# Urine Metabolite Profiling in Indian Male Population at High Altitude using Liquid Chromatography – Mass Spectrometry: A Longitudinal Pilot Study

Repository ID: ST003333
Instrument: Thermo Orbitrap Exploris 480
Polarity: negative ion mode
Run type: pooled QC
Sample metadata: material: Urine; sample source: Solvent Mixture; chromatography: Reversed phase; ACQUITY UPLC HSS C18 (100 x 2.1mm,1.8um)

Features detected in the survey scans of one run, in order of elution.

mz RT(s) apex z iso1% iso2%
261.0063 269 5.9e8 1 10 5
157.0500 269 1.3e8 1 6 -
523.0200 269 3.5e7 1 23 7
232.9751 269 3.4e7 1 7 5
283.1287 269 2.7e7 1 12 -
339.0640 270 2.3e7 1 15 -
873.3433 270 1.7e7 1 34 11
230.9959 271 1.4e8 1 9 4
242.0118 271 3.3e7 1 11 5
189.0761 271 2.0e7 - - -
274.0379 272 7.9e7 1 10 5
246.0067 272 4.8e7 1 7 4
229.1184 272 4.4e7 1 10 -
259.1288 273 3.0e7 1 11 -
324.0712 274 1.1e8 1 16 -
224.0555 274 8.6e7 1 10 -
216.9803 274 5.3e7 1 6 5
231.9911 274 3.7e7 1 6 4
301.0552 274 2.0e7 1 12 -
181.0499 275 7.7e7 1 11 -
370.0763 275 4.4e7 1 17 14
121.0292 275 2.6e7 1 7 -
561.1373 275 2.4e7 1 29 3
305.0324 275 1.9e7 1 14 -
391.0259 275 1.8e7 1 12 9
299.1236 276 6.7e8 1 14 1
599.2547 276 4.4e7 1 30 -
187.0604 276 3.8e7 1 9 -
473.1215 276 2.9e7 1 17 3
143.0709 277 2.8e7 1 7 -
227.9962 277 2.7e7 1 9 4
354.0815 277 2.2e7 1 16 -
285.1444 279 9.4e7 1 14 1
222.0761 279 2.4e7 - - -
270.0066 279 2.2e7 1 13 -
342.0815 279 1.9e7 1 16 -
357.0811 280 3.0e7 1 20 -
249.0063 280 2.2e7 1 8 3
218.9959 281 5.2e8 1 8 5
204.0294 283 2.9e7 1 10 -
230.9959 284 3.7e7 1 11 4
748.1556 284 3.1e7 1 35 6
228.0868 284 2.2e7 - - -
256.1180 284 2.1e7 - - -
261.0063 285 1.6e8 1 10 4
230.0119 285 1.4e8 1 10 5
291.0168 287 2.6e7 1 9 6
248.0587 288 8.4e8 1 10 4
128.0349 288 7.2e7 1 5 -
162.0224 288 5.0e7 1 6 4
181.0499 288 2.6e7 1 16 -
577.2162 289 1.8e7 - - -
328.1501 290 5.3e7 1 17 -
175.0605 291 2.1e8 1 8 1
319.1022 291 1.9e8 1 14 2
338.0868 291 4.5e7 1 19 -
153.0188 292 7.5e7 1 8 -
299.1237 292 3.5e7 1 15 -
336.1188 292 1.9e7 1 14 -
371.0967 293 2.1e7 1 16 -
258.9907 294 1.3e8 1 9 4
285.1444 294 1.1e8 1 15 -
411.1252 294 7.4e7 1 14 -
242.0482 294 3.4e7 1 11 -
723.2022 295 3.3e7 1 31 -
571.0675 295 3.1e7 1 25 -
182.0274 296 2.3e8 1 8 4
311.0695 296 2.3e8 1 13 4
623.1462 296 1.3e8 1 30 7
681.1581 296 4.9e7 - - -
178.0504 296 2.6e7 - - -
269.0656 296 2.0e7 1 16 -
203.0011 297 2.8e8 1 8 5
515.0778 297 7.9e7 1 20 8
369.0811 297 7.7e7 1 19 -
326.0869 297 2.3e7 1 16 -
305.0325 298 8.6e7 1 13 6
144.0450 298 3.2e7 1 13 -
188.0346 299 9.8e7 1 11 -
134.0607 299 1.8e7 - - -
203.0011 300 2.7e8 - - -
230.9959 300 1.1e8 1 8 4
218.9960 301 5.3e7 - - -
252.0867 301 2.0e7 - - -
221.9624 301 1.8e7 - - -
303.1437 301 1.8e7 - - -
247.0271 302 1.1e8 1 11 5
375.1281 302 4.5e7 1 21 -
243.0322 302 4.4e7 1 11 -
347.0969 302 3.9e7 1 11 -
293.0148 302 1.9e7 - - -
178.0503 303 2.6e9 1 0 1
179.0536 303 2.5e8 1 5 -
134.0607 303 1.7e8 1 8 -
275.9994 303 8.4e7 1 10 7
379.0324 303 7.5e7 1 15 7
357.1077 303 5.8e7 1 19 -
301.1281 303 2.0e7 1 16 -
212.0014 304 3.3e9 1 9 5
261.0064 304 2.5e8 1 9 5
233.0115 304 5.0e7 1 11 -
588.1370 304 2.8e7 1 21 -
213.0011 304 2.6e7 - - -
330.0276 306 8.4e7 1 15 5
287.0219 306 3.8e7 1 15 -
333.1178 307 5.0e7 1 14 -
258.9907 307 4.6e7 1 11 -
546.1265 307 4.1e7 1 20 -
308.0764 307 2.1e7 1 19 -
188.0921 308 3.0e7 - - -
425.0102 309 2.3e7 - - -
355.1019 309 2.0e7 1 16 -
516.1172 309 1.9e7 1 30 -
569.1053 309 1.9e7 1 23 -
260.0224 310 7.7e7 1 10 5
241.1184 311 2.1e8 1 12 -
454.1271 311 2.7e7 1 20 -
305.0324 311 2.5e7 1 12 -
300.0171 311 1.8e7 - - -
239.0551 313 1.9e7 - - -
505.2283 313 1.9e7 - - -
476.1112 315 2.3e8 1 24 5
303.0167 315 1.7e8 1 13 5
635.2068 315 4.8e7 1 41 -
159.0656 315 4.3e7 - - -
371.0967 315 3.1e7 1 19 -
263.1026 316 2.7e9 1 14 1
527.2125 316 1.1e9 1 28 5
145.0614 316 1.2e8 1 5 1
215.0010 316 4.9e7 1 7 3
159.0656 318 9.2e7 1 8 -
415.1228 318 3.8e7 1 20 -
289.0375 318 3.5e7 1 9 -
623.2069 318 2.6e7 1 25 -
359.0968 319 2.0e7 - - -
377.1437 319 1.8e7 1 21 -
242.9958 321 4.2e7 1 10 -
275.0220 322 2.1e8 1 11 4
258.9907 322 1.5e8 1 10 5
261.0870 322 5.6e7 1 12 -
203.0917 322 2.5e7 1 7 -
355.1019 323 4.6e7 1 15 -
341.0863 324 3.4e7 1 15 -
517.1476 324 1.8e7 - - -
241.1184 325 6.5e8 1 12 -
483.2440 325 4.4e7 1 25 -
145.0614 325 4.2e7 - - -
289.0012 327 3.8e7 1 12 7
401.1799 327 2.1e7 1 18 -
263.0220 327 1.9e7 1 10 -
401.1436 327 1.9e7 - - -
259.1176 328 4.1e7 1 13 -
357.1176 328 3.5e7 1 20 -
215.0916 328 2.1e7 1 11 -
273.0063 329 7.5e8 1 11 5
245.0115 330 2.2e8 1 9 4
193.0498 330 3.8e7 1 13 -
240.9802 330 2.0e7 1 7 -
233.0115 331 7.0e7 1 8 4
355.1019 332 1.5e8 1 17 2
711.2114 332 3.8e7 1 32 -
299.0760 332 2.8e7 1 14 -
175.0241 332 2.1e7 1 8 -
157.0500 332 1.9e7 - - -
371.0967 333 3.1e7 1 16 -
399.1643 334 1.4e8 1 24 3
603.1730 334 9.1e7 1 31 5
171.0656 334 7.8e7 1 10 -
203.0011 335 8.9e8 1 0 5
204.0044 335 6.9e7 1 12 5
359.1332 335 4.1e7 1 15 2
369.0811 335 3.1e7 1 19 -
201.1125 336 3.7e7 1 10 -
349.1125 336 1.8e7 1 15 -
273.0903 337 2.4e7 1 13 -
250.0710 338 1.1e8 1 13 -
443.1903 338 2.3e7 1 21 -
606.1803 338 2.1e7 1 28 -
238.1074 338 2.0e7 1 13 -
385.1123 339 2.5e7 1 18 -
371.0967 340 4.2e7 1 20 -
172.0972 342 3.1e7 1 12 -
357.1175 342 2.1e7 1 16 -
287.0219 343 2.4e8 1 11 4
377.1436 343 1.5e8 1 18 2
295.1287 343 4.3e7 1 15 -
241.1183 343 2.7e7 1 15 -
302.1134 344 1.1e8 1 19 2
217.1072 344 2.4e7 1 11 -
153.0188 345 7.9e7 1 8 -
259.1176 345 4.2e7 1 11 -
401.1799 345 3.7e7 1 21 -
403.1592 346 7.5e7 1 19 2
208.0606 347 1.1e8 1 10 -
263.0220 347 9.1e7 1 11 5
151.0395 347 2.5e7 1 8 -
417.1385 347 2.1e7 1 20 -
257.0478 348 2.3e7 1 11 -
399.0916 348 2.0e7 1 17 -
243.1339 350 1.8e8 1 12 -
